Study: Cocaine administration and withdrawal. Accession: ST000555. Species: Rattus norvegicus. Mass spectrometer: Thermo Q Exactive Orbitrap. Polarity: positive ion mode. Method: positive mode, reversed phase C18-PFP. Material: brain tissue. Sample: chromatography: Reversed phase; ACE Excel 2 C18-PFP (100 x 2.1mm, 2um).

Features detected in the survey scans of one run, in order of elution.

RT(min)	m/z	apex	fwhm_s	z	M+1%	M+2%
0.64	657.7	5.2e4	3	-	-	-
0.64	742.7	5.2e4	2	-	-	-
0.64	962.8	5.1e4	3	-	-	-
0.64	668.5	5.1e4	3	-	-	-
0.64	761.2	5.1e4	2	-	-	-
0.64	950.8	5.0e4	3	1	66	-
0.64	801.3	5.0e4	3	-	-	-
0.64	708.8	5.0e4	3	1	71	-
0.64	636.8	5.0e4	2	1	52	-
0.64	755.3	4.8e4	2	-	-	-
0.64	860.8	4.8e4	2	-	-	-
0.64	874.6	4.8e4	3	-	-	-
0.64	923.4	4.7e4	4	1	77	-
0.64	957.8	4.7e4	3	-	-	-
0.64	864.4	4.6e4	2	-	-	-
0.64	601.3	4.6e4	2	1	54	-
0.64	786.1	4.6e4	2	-	-	-
0.64	871.3	4.5e4	4	-	-	-
0.64	832.7	4.5e4	3	-	-	-
0.64	315.9	4.5e4	3	-	-	-
0.64	518.7	4.5e4	4	-	-	-
0.64	653.6	4.4e4	6	-	-	-
0.64	737.5	4.4e4	3	-	-	-
0.64	836.8	4.4e4	3	1	77	-
0.64	656.7	4.4e4	5	-	-	-
0.64	881.8	4.3e4	3	-	-	-
0.64	100.1	4.3e4	3	-	-	-
0.64	889.3	4.3e4	4	1	61	-
0.64	865.5	4.3e4	3	-	-	-
0.64	611.6	4.2e4	3	-	-	-
0.64	695.5	4.2e4	3	-	-	-
0.64	634.8	4.2e4	3	-	-	-
0.64	863.4	4.2e4	3	-	-	-
0.64	791.7	4.1e4	3	-	-	-
0.64	967.3	4.1e4	3	1	97	-
0.64	877.4	4.1e4	3	-	-	-
0.64	511.6	4.1e4	2	-	-	-
0.64	513.8	4.0e4	3	-	-	-
0.64	722.4	4.0e4	3	-	-	-
0.64	461.9	3.8e4	2	-	-	-
